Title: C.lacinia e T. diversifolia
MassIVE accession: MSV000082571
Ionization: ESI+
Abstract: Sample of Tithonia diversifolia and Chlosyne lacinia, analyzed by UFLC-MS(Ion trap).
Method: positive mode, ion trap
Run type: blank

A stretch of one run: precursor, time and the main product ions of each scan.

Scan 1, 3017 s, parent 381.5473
135.168 <7>
145.130 <5>
153.134 <5>
156.149 <4>
157.139 <8>
159.184 <5>
161.144 <8>
169.147 <27>
173.149 <8>
179.078 <11>
181.210 <33>
183.170 <5>
187.123 <7>
189.191 <5>
197.228 <43>
199.197 <14>
201.098 <18>
203.148 <5>
205.029 <5>
207.117 <4>
215.175 <55>
217.198 <10>
219.150 <6>
221.158 <8>
225.182 <33>
231.185 <4>
233.110 <16>
243.184 <100>
247.179 <7>
257.157 <9>
261.212 <82>
275.188 <22>
279.205 <14>
293.142 <20>
363.244 <18>
364.233 <5>

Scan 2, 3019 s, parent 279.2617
149.093 <85>
201.130 <9>
205.107 <45>
219.127 <100>
222.242 <6>
223.211 <6>
237.915 <6>
243.174 <5>
255.992 <4>

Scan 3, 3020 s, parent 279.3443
149.111 <71>
201.080 <13>
205.129 <27>
219.115 <100>
261.133 <6>

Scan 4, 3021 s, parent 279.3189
149.114 <85>
191.178 <5>
201.113 <12>
205.152 <46>
219.128 <100>
223.209 <7>
243.141 <8>

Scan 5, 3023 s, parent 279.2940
149.102 <100>
201.144 <16>
205.161 <51>
219.136 <63>
223.215 <5>

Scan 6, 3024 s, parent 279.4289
149.147 <100>
167.169 <5>
197.117 <6>
201.136 <13>
205.088 <39>
219.095 <91>
220.117 <5>
223.179 <5>
243.213 <9>
255.054 <5>
261.160 <6>
273.836 <8>

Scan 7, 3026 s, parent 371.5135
147.157 <100>
240.816 <5>
241.208 <43>
259.235 <66>
285.023 <4>
354.227 <8>
355.166 <10>

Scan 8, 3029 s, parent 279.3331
149.124 <60>
201.105 <18>
205.073 <49>
219.129 <100>
223.190 <5>
237.211 <5>
256.023 <4>

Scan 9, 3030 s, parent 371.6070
147.149 <100>
241.182 <21>
259.256 <68>
327.788 <5>
355.132 <7>

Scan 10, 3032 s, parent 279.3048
149.139 <63>
201.116 <7>
204.815 <4>
205.123 <48>
219.119 <100>
261.171 <11>

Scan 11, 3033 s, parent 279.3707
149.102 <100>
167.086 <4>
201.148 <13>
203.086 <5>
204.869 <13>
205.147 <33>
219.135 <72>
261.261 <12>

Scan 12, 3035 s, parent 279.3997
149.138 <100>
187.143 <5>
201.167 <12>
205.152 <46>
219.138 <79>
243.170 <4>
260.273 <4>

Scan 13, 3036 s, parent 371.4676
147.130 <100>
197.211 <4>
241.260 <28>
259.274 <82>
335.212 <4>
342.898 <5>
355.160 <8>

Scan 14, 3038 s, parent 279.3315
149.108 <100>
201.086 <16>
205.113 <49>
219.129 <95>
221.185 <4>
223.117 <5>
251.716 <4>

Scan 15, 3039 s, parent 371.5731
147.181 <100>
241.163 <63>
259.266 <93>
343.898 <5>
353.219 <5>
355.219 <9>

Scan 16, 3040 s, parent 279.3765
149.137 <100>
173.128 <4>
190.961 <6>
191.216 <7>
197.148 <6>
201.119 <9>
205.146 <62>
219.141 <55>

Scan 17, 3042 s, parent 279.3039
149.111 <100>
191.117 <4>
201.082 <16>
205.133 <21>
219.124 <74>
223.152 <7>

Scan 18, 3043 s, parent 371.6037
129.170 <100>
147.185 <67>
241.193 <7>
259.266 <40>
355.181 <5>

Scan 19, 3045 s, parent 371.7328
129.158 <100>
147.164 <70>
241.208 <27>
259.262 <31>
355.190 <9>

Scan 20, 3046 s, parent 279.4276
149.129 <100>
201.153 <31>
205.144 <44>
219.152 <94>
220.148 <4>
223.228 <5>
243.185 <5>
255.805 <5>
261.201 <9>

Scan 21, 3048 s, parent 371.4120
147.147 <100>
241.285 <32>
259.274 <58>
355.159 <7>

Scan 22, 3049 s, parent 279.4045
149.124 <99>
201.085 <14>
205.159 <57>
219.122 <100>
223.086 <8>
243.155 <6>

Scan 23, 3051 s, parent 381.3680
137.118 <6>
154.190 <5>
161.089 <11>
163.161 <17>
169.097 <6>
171.125 <12>
173.152 <4>
175.202 <5>
179.192 <7>
181.173 <16>
183.209 <6>
187.125 <14>
197.159 <18>
201.173 <11>
215.181 <69>
221.176 <7>
225.130 <24>
231.198 <6>
233.142 <11>
243.176 <100>
247.210 <16>
249.229 <4>
257.029 <5>
261.203 <61>
275.220 <23>
279.222 <14>
293.157 <15>

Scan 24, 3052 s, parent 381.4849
133.173 <7>
145.117 <6>
149.179 <4>
151.195 <7>
161.112 <6>
163.157 <20>
169.189 <16>
171.157 <6>
179.114 <9>
184.191 <4>
187.213 <23>
191.170 <6>
197.162 <51>
199.193 <10>
201.146 <30>
205.152 <6>
207.172 <6>
215.218 <75>
221.140 <8>
225.222 <34>
233.130 <13>
243.210 <100>
247.128 <7>
261.179 <71>
275.232 <30>
279.159 <26>
293.243 <19>
363.295 <5>

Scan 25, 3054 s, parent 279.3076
149.175 <100>
201.143 <6>
205.087 <81>
219.108 <73>
223.251 <5>
261.168 <19>

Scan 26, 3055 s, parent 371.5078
129.171 <100>
147.161 <42>
241.010 <7>
241.230 <9>
259.196 <18>
263.148 <4>
355.090 <5>
362.805 <5>

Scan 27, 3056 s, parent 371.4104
129.149 <100>
147.158 <58>
241.202 <25>
259.299 <52>
355.144 <4>

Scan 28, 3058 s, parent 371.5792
147.165 <100>
223.211 <6>
241.204 <35>
259.209 <39>
354.273 <4>
355.117 <22>

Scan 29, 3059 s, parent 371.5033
129.144 <100>
147.149 <59>
241.205 <35>
259.290 <48>

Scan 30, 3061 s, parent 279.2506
149.159 <100>
173.041 <11>
201.091 <8>
205.143 <57>
219.134 <91>
223.096 <6>
243.179 <4>

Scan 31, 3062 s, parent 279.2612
149.129 <100>
201.143 <7>
205.150 <25>
219.128 <56>
223.132 <5>
243.090 <4>
261.181 <6>

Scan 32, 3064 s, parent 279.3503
149.147 <100>
181.179 <4>
195.180 <5>
201.081 <12>
205.168 <35>
215.117 <5>
219.138 <64>
223.127 <6>
243.110 <7>

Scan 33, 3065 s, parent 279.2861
149.114 <100>
201.125 <15>
205.137 <30>
219.141 <69>
223.114 <8>
261.167 <8>

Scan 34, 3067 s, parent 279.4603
149.131 <100>
167.173 <4>
191.097 <7>
201.110 <9>
205.138 <47>
215.199 <10>
219.120 <58>
220.100 <10>

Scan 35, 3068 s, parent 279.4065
149.116 <100>
167.115 <5>
191.124 <16>
201.146 <14>
205.141 <64>
219.121 <96>
261.180 <7>

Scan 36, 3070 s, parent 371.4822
129.171 <100>
147.158 <48>
240.806 <5>
241.227 <13>
259.213 <32>
355.109 <4>

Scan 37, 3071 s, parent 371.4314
129.165 <100>
147.155 <60>
241.265 <14>
259.281 <31>

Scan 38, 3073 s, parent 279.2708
149.094 <100>
201.134 <8>
205.138 <26>
219.137 <47>
261.192 <7>

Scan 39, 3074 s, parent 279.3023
149.144 <100>
191.131 <6>
197.242 <5>
201.098 <28>
205.099 <57>
217.211 <4>
219.137 <89>
223.083 <7>

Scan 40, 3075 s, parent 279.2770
149.153 <100>
173.054 <5>
205.095 <19>
215.152 <4>
219.126 <52>
223.113 <7>
261.190 <6>
